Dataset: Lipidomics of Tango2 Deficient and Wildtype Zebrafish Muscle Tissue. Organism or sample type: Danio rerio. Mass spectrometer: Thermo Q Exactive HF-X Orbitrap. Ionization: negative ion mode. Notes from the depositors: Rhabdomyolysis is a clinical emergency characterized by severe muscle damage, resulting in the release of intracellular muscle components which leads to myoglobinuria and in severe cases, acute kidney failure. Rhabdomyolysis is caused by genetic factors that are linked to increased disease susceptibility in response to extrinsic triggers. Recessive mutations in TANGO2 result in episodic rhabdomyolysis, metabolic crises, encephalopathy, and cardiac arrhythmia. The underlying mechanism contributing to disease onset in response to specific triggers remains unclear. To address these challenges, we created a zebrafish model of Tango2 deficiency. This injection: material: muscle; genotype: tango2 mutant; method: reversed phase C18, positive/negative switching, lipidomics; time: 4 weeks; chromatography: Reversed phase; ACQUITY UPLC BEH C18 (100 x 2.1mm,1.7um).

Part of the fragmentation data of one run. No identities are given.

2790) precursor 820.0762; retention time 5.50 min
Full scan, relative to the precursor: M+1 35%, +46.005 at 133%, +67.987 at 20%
820.080 100
219.012 61
305.251 23
292.886 17
655.426 16
752.201 16
181.010 16

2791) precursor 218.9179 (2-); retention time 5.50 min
160.842 100
215.719 47
174.990 46
201.835 36
129.867 28
198.982 23
199.000 22
184.876 16
215.745 15
170.987 14
175.037 14
201.879 14
127.869 14
132.990 12
178.992 12
128.870 11
172.882 11
60.771 11
61.987 10
190.992 10
202.886 10
166.866 9

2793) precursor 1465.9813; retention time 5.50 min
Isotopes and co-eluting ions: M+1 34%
709.091 100
189.159 45
1132.774 44
377.186 38
500.854 36

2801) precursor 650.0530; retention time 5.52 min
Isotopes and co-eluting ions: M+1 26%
650.050 100
213.014 16
218.165 15
435.023 13
436.026 11
218.191 6
367.027 4
428.879 4
408.978 4
218.258 3
412.796 3
582.684 3
103.102 3
84.087 3
271.081 3

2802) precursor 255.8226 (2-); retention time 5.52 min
219.845 100

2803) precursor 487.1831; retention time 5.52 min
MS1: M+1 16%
259.107 100
73.040 78
487.184 67
414.165 24
164.835 12
173.058 10
301.704 9
85.040 9
125.873 7
160.841 6
60.923 5
126.880 4
51.956 4
456.251 4

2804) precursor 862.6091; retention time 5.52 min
213.014 100
60.920 65
702.391 63
60.924 51
321.740 50
179.982 50
682.049 49
199.942 47
125.874 42

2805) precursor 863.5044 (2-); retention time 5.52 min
435.019 100
649.036 45
650.054 43
702.382 38
347.006 36
475.031 34

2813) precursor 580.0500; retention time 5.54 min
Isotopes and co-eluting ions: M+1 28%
580.050 100
367.036 6
215.978 3
216.005 3
560.042 2
559.034 2
491.047 2
160.841 1

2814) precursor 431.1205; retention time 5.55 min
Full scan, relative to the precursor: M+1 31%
231.075 100
199.037 70
173.058 50
431.120 20
162.839 15
411.004 14
390.996 10
219.112 8
164.836 7
171.056 6
187.097 6
160.842 5
231.008 5
57.008 5
143.050 5
370.996 3

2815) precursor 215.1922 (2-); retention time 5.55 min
125.872 100
157.863 28
194.987 11
182.860 8
126.880 7
166.992 5
170.871 5
122.893 4
219.130 4

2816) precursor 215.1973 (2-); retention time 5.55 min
125.872 100
157.863 28
194.988 9
126.880 7
182.860 6
166.992 5
170.870 4
122.894 4

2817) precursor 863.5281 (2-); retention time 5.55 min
435.020 100
580.045 54
702.024 49
475.038 34
125.767 34
262.621 31
244.294 31
206.966 30
296.971 30

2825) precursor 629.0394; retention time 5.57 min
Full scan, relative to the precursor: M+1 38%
629.039 100
219.124 9
403.725 2
251.193 2
269.939 2
114.837 1

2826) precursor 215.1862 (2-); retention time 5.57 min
125.872 100
157.863 27
194.988 10
126.880 8
182.859 7
166.992 6
170.871 4
122.893 4

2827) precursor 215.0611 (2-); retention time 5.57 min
125.872 100
157.863 25
194.987 13
182.859 9
166.992 8
126.881 7
219.124 6
122.894 5
170.871 5
195.008 4
159.042 4
197.118 4
128.995 3
186.897 3
153.128 3

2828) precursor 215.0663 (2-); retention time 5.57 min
125.872 100
157.863 27
194.987 11
182.859 7
166.992 7
126.880 7
170.871 5
122.894 4
215.070 4
159.042 3
186.898 3
60.799 3

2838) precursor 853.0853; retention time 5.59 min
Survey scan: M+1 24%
215.774 100
853.095 70
215.800 40
659.128 18
538.732 14
72.106 12
613.909 12

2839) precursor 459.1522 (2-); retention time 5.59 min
245.091 100
459.153 29
216.103 15
301.659 4
216.078 4
60.729 3

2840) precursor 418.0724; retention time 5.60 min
162.839 100
418.074 35
60.924 5
301.703 5
160.841 4

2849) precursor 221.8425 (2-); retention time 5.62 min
221.843 100
162.839 11
176.837 2
203.832 1
204.883 1
202.887 1
186.873 1
219.846 1
203.876 1
161.894 1
201.879 1

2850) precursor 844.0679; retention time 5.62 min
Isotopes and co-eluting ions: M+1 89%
670.778 100
85.949 94
549.306 89
68.953 85
164.025 83

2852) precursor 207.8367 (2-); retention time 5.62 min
127.869 100
125.872 51
162.839 42
163.846 37
159.860 23
157.862 12
207.838 6
216.097 4

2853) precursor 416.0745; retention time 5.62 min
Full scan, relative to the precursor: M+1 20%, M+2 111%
160.842 100
416.075 27
216.104 13
162.838 5

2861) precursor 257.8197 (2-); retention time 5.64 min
221.842 100
219.846 46
215.573 4

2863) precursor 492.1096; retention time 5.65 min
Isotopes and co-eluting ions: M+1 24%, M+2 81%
160.842 100
220.853 54
456.134 39
492.116 25
162.840 10
301.701 9
202.887 8
472.025 7
184.875 6
156.939 5
51.025 4

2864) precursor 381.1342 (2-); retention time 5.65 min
381.137 100
96.959 16
208.075 13
340.979 12
126.880 10
240.066 8
154.053 8
60.930 8
360.992 5
300.990 5
320.996 4
125.872 4
243.747 3
295.293 3
290.987 3
82.639 3
160.917 3
327.623 3
73.910 2
60.173 2
59.944 2

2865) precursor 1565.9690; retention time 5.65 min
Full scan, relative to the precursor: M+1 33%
710.829 100
360.243 41
464.637 41
184.966 41
116.111 35
339.352 33

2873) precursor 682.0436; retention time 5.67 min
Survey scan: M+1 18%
453.034 100
682.044 47
213.015 37
143.011 24
219.041 20
650.055 12
452.966 8
229.011 6
239.011 6
81.944 4
141.166 4
70.979 4

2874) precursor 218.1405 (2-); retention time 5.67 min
127.870 100
159.860 28
128.878 8
181.897 7
174.990 7
158.846 6
172.867 4
